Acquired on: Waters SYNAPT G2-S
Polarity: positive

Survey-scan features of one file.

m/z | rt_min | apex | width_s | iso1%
181.073 | 0.29 | 3.3e2 | 23 | -
126.104 | 0.62 | 2.4e3 | 12 | -
110.072 | 0.62 | 2.3e3 | 24 | -
142.949 | 0.62 | 1.5e3 | 20 | -
124.088 | 0.77 | 2.2e3 | 29 | -
155.082 | 0.77 | 2.1e3 | 17 | -
453.126 | 0.77 | 1.6e3 | 17 | -
241.130 | 0.77 | 1.3e3 | 37 | -
173.092 | 0.77 | 7.3e2 | 28 | -
156.077 | 0.85 | 2.5e3 | 37 | -
205.068 | 0.85 | 1.9e3 | 17 | -
258.981 | 0.85 | 1.7e3 | 17 | -
142.939 | 0.85 | 1.4e3 | 13 | -
219.048 | 0.85 | 1.0e3 | 24 | -
328.957 | 0.90 | 2.5e3 | 17 | -
302.086 | 0.90 | 2.5e3 | 17 | -
241.081 | 0.90 | 1.3e3 | 15 | -
186.992 | 0.90 | 1.0e3 | 15 | -
223.939 | 0.90 | 9.9e2 | 15 | -
196.060 | 0.90 | 9.8e2 | 33 | -
188.128 | 0.90 | 8.7e2 | 17 | -
111.009 | 0.90 | 4.5e2 | 20 | -
221.065 | 0.98 | 2.2e3 | 28 | -
202.119 | 0.98 | 2.0e3 | 20 | -
255.095 | 0.98 | 1.7e3 | 25 | -
173.961 | 0.98 | 8.6e2 | 15 | -
228.086 | 0.98 | 8.6e2 | 33 | -
256.093 | 0.98 | 7.0e2 | 32 | -
123.055 | 1.04 | 1.6e3 | 16 | -
201.074 | 1.04 | 1.6e3 | 20 | -
194.081 | 1.04 | 1.4e3 | 28 | -
197.006 | 1.04 | 1.3e3 | 15 | -
264.028 | 1.04 | 1.3e3 | 15 | -
177.067 | 1.04 | 1.2e3 | 12 | -
277.147 | 1.04 | 9.6e2 | 15 | -
319.090 | 1.04 | 7.4e2 | 20 | -
230.081 | 1.10 | 1.9e3 | 15 | -
124.992 | 1.10 | 1.7e3 | 23 | -
303.070 | 1.10 | 1.6e3 | 20 | -
224.053 | 1.10 | 1.5e3 | 15 | -
116.071 | 1.10 | 1.5e3 | 37 | -
284.074 | 1.10 | 1.5e3 | 23 | -
229.033 | 1.10 | 1.4e3 | 36 | -
245.063 | 1.10 | 1.1e3 | 23 | -
311.038 | 1.10 | 8.4e2 | 12 | -
423.092 | 1.10 | 5.3e2 | 32 | -
271.075 | 1.18 | 2.4e3 | 28 | -
198.075 | 1.18 | 2.2e3 | 20 | -
418.131 | 1.18 | 1.6e3 | 20 | -
182.027 | 1.18 | 1.4e3 | 16 | -
321.152 | 1.18 | 1.3e3 | 20 | -
208.043 | 1.18 | 1.2e3 | 16 | -
229.097 | 1.18 | 1.0e3 | 15 | -
199.082 | 1.18 | 8.7e2 | 28 | -
281.074 | 1.18 | 7.1e2 | 28 | -
378.139 | 1.18 | 5.7e2 | 25 | -
194.043 | 1.24 | 1.9e3 | 13 | -
164.108 | 1.24 | 1.6e3 | 13 | -
172.096 | 1.24 | 1.2e3 | 16 | -
169.134 | 1.24 | 1.2e3 | 20 | -
149.072 | 1.24 | 7.8e2 | 28 | -
270.095 | 1.24 | 7.5e2 | 20 | -
136.932 | 1.32 | 2.4e3 | 73 | -
143.082 | 1.32 | 2.3e3 | 16 | -
151.062 | 1.32 | 1.5e3 | 16 | -
185.043 | 1.32 | 1.3e3 | 13 | -
369.060 | 1.32 | 8.9e2 | 23 | -
215.971 | 1.32 | 6.2e2 | 16 | -
130.967 | 1.32 | 5.2e2 | 23 | -
341.028 | 1.32 | 3.5e2 | 36 | -
171.064 | 1.37 | 2.2e3 | 16 | -
365.045 | 1.37 | 1.7e3 | 13 | -
167.032 | 1.37 | 1.6e3 | 25 | -
140.082 | 1.37 | 1.6e3 | 20 | -
283.079 | 1.37 | 1.5e3 | 28 | -
136.049 | 1.37 | 1.1e3 | 20 | -
217.016 | 1.37 | 9.8e2 | 16 | -
359.035 | 1.37 | 9.5e2 | 25 | -
324.059 | 1.37 | 8.5e2 | 15 | -
164.986 | 1.37 | 7.6e2 | 32 | -
191.941 | 1.37 | 6.1e2 | 20 | -
115.966 | 1.37 | 4.8e2 | 35 | -
143.034 | 1.45 | 2.2e3 | 12 | -
243.073 | 1.45 | 2.0e3 | 12 | -
159.065 | 1.45 | 1.9e3 | 15 | -
251.137 | 1.45 | 1.6e3 | 12 | -
190.934 | 1.45 | 1.1e3 | 28 | -
213.088 | 1.45 | 9.4e2 | 52 | -
413.267 | 1.45 | 7.2e2 | 40 | -
301.053 | 1.45 | 7.0e2 | 52 | -
254.046 | 1.51 | 2.4e3 | 15 | -
279.094 | 1.51 | 2.1e3 | 49 | -
137.988 | 1.51 | 1.4e3 | 32 | -
268.910 | 1.51 | 1.0e3 | 25 | -
139.989 | 1.51 | 5.5e2 | 25 | -
155.002 | 1.51 | 5.4e2 | 16 | -
126.972 | 1.51 | 4.6e2 | 45 | -
159.957 | 1.51 | 4.3e2 | 20 | -
208.944 | 1.51 | 3.8e2 | 20 | -
267.004 | 1.57 | 2.4e3 | 12 | -
113.964 | 1.57 | 1.7e3 | 40 | -
195.912 | 1.57 | 1.4e3 | 28 | -
126.029 | 1.57 | 1.2e3 | 16 | -
151.923 | 1.57 | 5.4e2 | 25 | -
224.066 | 1.65 | 2.4e3 | 17 | -
244.061 | 1.65 | 1.8e3 | 17 | -
223.058 | 1.65 | 1.8e3 | 12 | -
187.108 | 1.65 | 1.5e3 | 12 | -
210.076 | 1.71 | 2.4e3 | 37 | -
240.086 | 1.71 | 2.3e3 | 34 | -
169.062 | 1.71 | 2.2e3 | 13 | -
183.064 | 1.71 | 1.6e3 | 49 | -
366.177 | 1.79 | 2.4e3 | 24 | -
154.087 | 1.79 | 1.9e3 | 46 | -
297.094 | 1.79 | 1.9e3 | 34 | -
100.076 | 1.79 | 1.8e3 | 17 | -
191.082 | 1.79 | 1.6e3 | 29 | -
122.025 | 1.85 | 2.5e3 | 32 | -
226.070 | 1.85 | 2.3e3 | 25 | -
257.099 | 1.85 | 2.3e3 | 46 | -
140.070 | 1.85 | 2.0e3 | 54 | -
204.103 | 1.85 | 1.9e3 | 17 | -
199.058 | 1.85 | 1.5e3 | 37 | -
244.097 | 1.93 | 2.1e3 | 46 | -
251.102 | 1.93 | 2.0e3 | 20 | -
145.065 | 1.93 | 2.0e3 | 34 | -
382.111 | 1.93 | 1.8e3 | 21 | -
199.095 | 1.93 | 1.3e3 | 21 | -
236.128 | 1.93 | 1.2e3 | 25 | -
181.049 | 1.99 | 2.3e3 | 29 | -
341.122 | 1.99 | 2.2e3 | 33 | -
453.100 | 1.99 | 2.0e3 | 37 | -
266.102 | 1.99 | 1.9e3 | 16 | -
383.095 | 1.99 | 1.7e3 | 41 | -
415.121 | 1.99 | 1.5e3 | 24 | -
119.050 | 1.99 | 1.4e3 | 37 | -
370.112 | 1.99 | 1.4e3 | 29 | -
294.137 | 1.99 | 1.3e3 | 38 | -
396.130 | 2.05 | 2.5e3 | 29 | -
215.090 | 2.05 | 2.4e3 | 29 | -
211.108 | 2.05 | 2.4e3 | 46 | -
278.102 | 2.05 | 2.4e3 | 37 | -
234.113 | 2.05 | 2.3e3 | 21 | -
252.086 | 2.05 | 2.3e3 | 33 | -
442.173 | 2.05 | 1.6e3 | 33 | -
246.113 | 2.05 | 1.4e3 | 16 | -
239.138 | 2.05 | 1.0e3 | 46 | -
227.139 | 2.13 | 2.3e3 | 24 | -
439.120 | 2.13 | 2.2e3 | 41 | -
357.116 | 2.13 | 2.0e3 | 33 | -
250.107 | 2.13 | 2.0e3 | 46 | -
356.132 | 2.13 | 1.9e3 | 33 | -
451.121 | 2.13 | 1.9e3 | 36 | -
233.080 | 2.13 | 1.7e3 | 29 | -
161.060 | 2.13 | 1.6e3 | 66 | -
148.076 | 2.13 | 1.0e3 | 37 | -
313.127 | 2.19 | 2.5e3 | 17 | -
135.081 | 2.19 | 2.4e3 | 33 | -
209.080 | 2.19 | 2.4e3 | 33 | -
429.172 | 2.19 | 2.4e3 | 37 | -
312.124 | 2.19 | 2.3e3 | 21 | -
205.123 | 2.19 | 2.2e3 | 29 | -
167.107 | 2.19 | 2.2e3 | 29 | -
253.106 | 2.19 | 2.0e3 | 29 | -
165.092 | 2.19 | 1.9e3 | 62 | -
415.158 | 2.19 | 1.8e3 | 34 | -
121.102 | 2.19 | 1.7e3 | 54 | -
159.118 | 2.19 | 1.6e3 | 74 | -
131.086 | 2.19 | 1.4e3 | 87 | -
137.097 | 2.19 | 1.3e3 | 66 | -
371.131 | 2.33 | 2.4e3 | 42 | -
251.090 | 2.33 | 1.7e3 | 61 | -
485.199 | 2.33 | 1.0e3 | 54 | -
351.141 | 2.41 | 1.6e3 | 29 | -
291.121 | 2.47 | 2.0e3 | 25 | -
471.183 | 2.53 | 1.3e3 | 29 | -
433.111 | 2.53 | 1.0e3 | 70 | -
280.117 | 2.61 | 1.4e3 | 29 | -
453.175 | 2.61 | 1.3e3 | 13 | -
274.107 | 2.61 | 8.2e2 | 54 | -
177.092 | 2.61 | 8.1e2 | 17 | -
189.128 | 2.67 | 1.6e3 | 24 | -
201.957 | 2.67 | 1.2e3 | 77 | -
201.164 | 2.67 | 8.7e2 | 66 | -
301.113 | 2.89 | 2.2e3 | 29 | -
263.128 | 2.89 | 1.3e3 | 45 | -
447.125 | 2.89 | 6.5e2 | 77 | -
193.122 | 2.95 | 2.1e3 | 37 | -
255.121 | 2.95 | 1.8e3 | 29 | -
357.117 | 2.95 | 1.6e3 | 45 | -
161.096 | 2.95 | 1.3e3 | 78 | -
352.211 | 2.95 | 1.3e3 | 37 | -
301.075 | 2.95 | 1.1e3 | 40 | -
297.167 | 2.95 | 8.5e2 | 24 | -
326.136 | 3.01 | 1.9e3 | 37 | -
467.152 | 3.01 | 1.8e3 | 29 | -
463.121 | 3.01 | 1.5e3 | 36 | -
253.142 | 3.01 | 1.3e3 | 86 | -
306.136 | 3.01 | 1.1e3 | 24 | -
339.178 | 3.01 | 9.4e2 | 28 | -
295.188 | 3.09 | 2.3e3 | 29 | -
469.171 | 3.09 | 2.1e3 | 29 | -
140.069 | 3.09 | 1.9e3 | 57 | -
315.124 | 3.09 | 1.5e3 | 37 | -
195.101 | 3.09 | 1.3e3 | 49 | -
265.142 | 3.09 | 7.7e2 | 49 | -
244.096 | 3.09 | 7.2e2 | 45 | -
114.972 | 3.09 | 5.5e2 | 44 | -
201.126 | 3.15 | 2.3e3 | 32 | -
173.133 | 3.15 | 2.0e3 | 49 | -
465.173 | 3.15 | 2.0e3 | 20 | -
219.138 | 3.15 | 1.5e3 | 17 | -
447.198 | 3.15 | 1.2e3 | 32 | -
147.117 | 3.15 | 1.1e3 | 57 | -
261.111 | 3.15 | 9.1e2 | 25 | -
335.147 | 3.15 | 5.3e2 | 65 | -
123.118 | 3.15 | 4.7e2 | 25 | -
273.167 | 3.23 | 2.4e3 | 20 | -
287.147 | 3.23 | 2.1e3 | 28 | -
431.188 | 3.23 | 1.5e3 | 24 | -
443.126 | 3.23 | 1.3e3 | 25 | -
125.987 | 3.23 | 9.6e2 | 288 | -
279.120 | 3.23 | 8.2e2 | 42 | -
201.955 | 3.23 | 6.5e2 | 65 | -
233.153 | 3.29 | 1.2e3 | 78 | -
279.124 | 3.29 | 1.1e3 | 32 | -
136.932 | 3.29 | 1.0e3 | 49 | -
173.096 | 3.29 | 8.9e2 | 69 | -
141.019 | 3.29 | 5.8e2 | 53 | -
437.142 | 3.29 | 4.6e2 | 28 | -
429.114 | 3.37 | 1.6e3 | 28 | -
353.121 | 3.37 | 1.5e3 | 36 | -
282.132 | 3.37 | 1.4e3 | 28 | -
314.139 | 3.37 | 1.2e3 | 32 | -
457.205 | 3.37 | 8.8e2 | 33 | -
305.135 | 3.43 | 1.5e3 | 33 | -
229.142 | 3.43 | 1.5e3 | 28 | -
147.081 | 3.43 | 6.7e2 | 48 | -
179.991 | 3.43 | 6.0e2 | 37 | -
145.065 | 3.43 | 5.7e2 | 25 | -
309.167 | 3.49 | 1.8e3 | 25 | -
110.976 | 3.49 | 7.7e2 | 49 | -
191.143 | 3.57 | 2.2e3 | 21 | -
115.055 | 3.57 | 2.1e3 | 17 | -
293.173 | 3.57 | 1.7e3 | 45 | -
401.142 | 3.57 | 1.7e3 | 28 | -
472.221 | 3.57 | 6.5e2 | 40 | -
236.939 | 3.57 | 6.3e2 | 60 | -
219.064 | 3.57 | 5.8e2 | 25 | -
205.083 | 3.57 | 5.7e2 | 32 | -
427.230 | 3.57 | 5.6e2 | 20 | -
249.111 | 3.62 | 2.4e3 | 32 | -
165.055 | 3.62 | 1.9e3 | 24 | -
231.100 | 3.62 | 1.7e3 | 21 | -
229.084 | 3.62 | 1.2e3 | 57 | -
505.128 | 3.62 | 1.1e3 | 17 | -
259.095 | 3.62 | 7.3e2 | 62 | -
223.132 | 3.62 | 7.1e2 | 33 | -
235.093 | 3.62 | 6.0e2 | 35 | -
485.199 | 3.62 | 4.8e2 | 28 | -
326.196 | 3.70 | 2.2e3 | 21 | -
189.091 | 3.70 | 1.4e3 | 25 | -
303.082 | 3.70 | 6.1e2 | 33 | -
413.177 | 3.70 | 5.7e2 | 32 | -
313.162 | 3.76 | 2.2e3 | 40 | -
423.127 | 3.76 | 2.1e3 | 24 | -
405.115 | 3.76 | 1.6e3 | 32 | -
443.156 | 3.76 | 1.6e3 | 20 | -
199.180 | 3.76 | 1.3e3 | 17 | -
181.010 | 3.84 | 1.0e3 | 40 | -
277.142 | 3.84 | 6.2e2 | 60 | -
181.072 | 3.84 | 5.6e2 | 20 | -
399.162 | 3.90 | 1.9e3 | 40 | -
273.110 | 3.90 | 1.2e3 | 60 | -
277.104 | 3.90 | 8.0e2 | 45 | -
381.151 | 3.90 | 4.2e2 | 32 | -
327.169 | 3.90 | 3.7e2 | 28 | -
287.092 | 4.04 | 1.7e3 | 24 | -
221.116 | 4.04 | 1.2e3 | 15 | -
182.058 | 4.04 | 1.1e3 | 88 | -
281.100 | 4.04 | 1.0e3 | 15 | -
281.070 | 4.04 | 6.7e2 | 37 | -
289.102 | 4.04 | 6.1e2 | 24 | -
245.117 | 4.04 | 4.9e2 | 40 | -
474.203 | 4.04 | 3.3e2 | 15 | -
455.189 | 4.10 | 1.4e3 | 110 | -
457.204 | 4.10 | 1.3e3 | 60 | -
413.141 | 4.10 | 1.2e3 | 102 | -
255.059 | 4.10 | 1.2e3 | 21 | -
131.086 | 4.18 | 2.5e3 | 20 | -
119.086 | 4.18 | 2.4e3 | 17 | -
128.062 | 4.18 | 2.2e3 | 17 | -
132.081 | 4.18 | 2.0e3 | 25 | -
177.128 | 4.18 | 1.8e3 | 32 | -
235.096 | 4.18 | 1.8e3 | 17 | -
157.102 | 4.18 | 1.7e3 | 24 | -
175.112 | 4.18 | 1.7e3 | 37 | -
117.070 | 4.18 | 1.4e3 | 17 | -
189.128 | 4.18 | 1.4e3 | 28 | -
337.163 | 4.18 | 1.3e3 | 21 | -
263.126 | 4.18 | 1.2e3 | 20 | -
207.139 | 4.18 | 1.2e3 | 17 | -
171.118 | 4.18 | 1.1e3 | 28 | -
145.066 | 4.18 | 1.1e3 | 28 | -
173.133 | 4.18 | 1.0e3 | 37 | -
155.086 | 4.18 | 1.0e3 | 28 | -
141.070 | 4.18 | 9.4e2 | 41 | -
153.069 | 4.18 | 8.8e2 | 20 | -
237.148 | 4.18 | 8.6e2 | 28 | -
175.149 | 4.18 | 8.2e2 | 25 | -
161.133 | 4.18 | 7.7e2 | 25 | -
195.138 | 4.18 | 6.3e2 | 28 | -
214.989 | 4.18 | 5.0e2 | 25 | -
146.061 | 4.24 | 2.2e3 | 21 | -
451.154 | 4.24 | 1.6e3 | 28 | -
149.133 | 4.24 | 1.2e3 | 25 | -
219.102 | 4.24 | 9.8e2 | 28 | -
244.096 | 4.24 | 3.0e2 | 37 | -
355.173 | 4.32 | 1.7e3 | 33 | -
151.076 | 4.32 | 1.4e3 | 25 | -
107.050 | 4.32 | 8.6e2 | 33 | -
339.178 | 4.32 | 4.9e2 | 68 | -
387.161 | 4.37 | 1.4e3 | 28 | -
233.153 | 4.37 | 1.4e3 | 25 | -
309.168 | 4.37 | 1.2e3 | 24 | -
237.044 | 4.37 | 9.0e2 | 53 | -
454.209 | 4.37 | 6.0e2 | 57 | -
207.112 | 4.37 | 3.6e2 | 45 | -
299.201 | 4.43 | 1.8e3 | 23 | -
147.118 | 4.43 | 1.7e3 | 15 | -
301.162 | 4.43 | 1.6e3 | 28 | -
232.997 | 4.43 | 1.2e3 | 37 | -
163.076 | 4.43 | 1.0e3 | 16 | -
154.967 | 4.43 | 7.4e2 | 52 | -
110.976 | 4.43 | 5.2e2 | 65 | -
307.152 | 4.43 | 5.1e2 | 76 | -
197.917 | 4.51 | 3.4e2 | 32 | -
291.121 | 4.57 | 1.3e3 | 57 | -
236.939 | 4.57 | 1.0e3 | 93 | -
239.092 | 4.57 | 4.0e2 | 23 | -
192.949 | 4.65 | 9.9e2 | 101 | -
209.928 | 4.65 | 8.5e2 | 93 | -
309.081 | 4.65 | 3.4e2 | 23 | -
210.938 | 4.65 | 3.2e2 | 45 | -
121.065 | 4.71 | 1.1e3 | 20 | -
102.014 | 4.71 | 8.8e2 | 202 | -
114.972 | 4.71 | 6.5e2 | 93 | -
279.865 | 4.71 | 4.9e2 | 68 | -
291.158 | 4.71 | 4.6e2 | 36 | -
201.165 | 4.71 | 3.8e2 | 40 | -
357.843 | 4.71 | 3.2e2 | 43 | -
140.991 | 4.71 | 2.4e2 | 36 | -
385.147 | 4.79 | 1.8e3 | 25 | -
125.097 | 4.79 | 1.6e3 | 15 | -
301.076 | 4.79 | 1.2e3 | 15 | -
218.928 | 4.79 | 1.1e3 | 120 | -
196.976 | 4.79 | 7.0e2 | 15 | -
370.223 | 4.79 | 6.2e2 | 40 | -
142.967 | 4.79 | 5.8e2 | 175 | -
131.951 | 4.79 | 5.6e2 | 118 | -
138.964 | 4.79 | 5.3e2 | 149 | -
239.957 | 4.79 | 4.6e2 | 48 | -
290.858 | 4.79 | 4.5e2 | 60 | -
486.232 | 4.79 | 4.1e2 | 60 | -
222.959 | 4.79 | 3.7e2 | 73 | -
283.114 | 4.79 | 3.4e2 | 33 | -
207.985 | 4.79 | 3.2e2 | 43 | -
232.987 | 4.79 | 2.7e2 | 36 | -
271.057 | 4.79 | 2.5e2 | 32 | -
245.895 | 4.84 | 1.9e3 | 81 | -
191.941 | 4.84 | 1.8e3 | 93 | -
208.944 | 4.84 | 1.7e3 | 101 | -
167.918 | 4.84 | 1.6e3 | 93 | -
197.082 | 4.84 | 1.4e3 | 23 | -
112.956 | 4.84 | 1.4e3 | 53 | -
130.967 | 4.84 | 1.3e3 | 93 | -
467.187 | 4.84 | 1.2e3 | 20 | -
309.937 | 4.84 | 1.1e3 | 32 | -
136.932 | 4.84 | 9.6e2 | 108 | -
158.962 | 4.84 | 9.0e2 | 73 | -
286.920 | 4.84 | 7.5e2 | 68 | -
181.933 | 4.84 | 7.1e2 | 125 | -
184.885 | 4.84 | 6.0e2 | 23 | -
120.081 | 4.84 | 5.3e2 | 33 | -
227.885 | 4.84 | 5.1e2 | 80 | -
156.891 | 4.84 | 4.7e2 | 73 | -
149.907 | 4.84 | 4.6e2 | 48 | -
150.914 | 4.84 | 4.4e2 | 36 | -
192.922 | 4.84 | 4.3e2 | 48 | -
196.913 | 4.84 | 4.2e2 | 41 | -
116.976 | 4.84 | 4.2e2 | 88 | -
246.895 | 4.84 | 3.3e2 | 40 | -
103.956 | 4.84 | 3.2e2 | 36 | -
289.102 | 4.90 | 2.3e3 | 15 | -
191.107 | 4.90 | 1.7e3 | 15 | -
250.900 | 4.90 | 1.1e3 | 109 | -
117.935 | 4.90 | 9.9e2 | 109 | -
223.064 | 4.90 | 6.9e2 | 25 | -
316.211 | 4.90 | 6.6e2 | 25 | -
237.934 | 4.90 | 5.1e2 | 68 | -
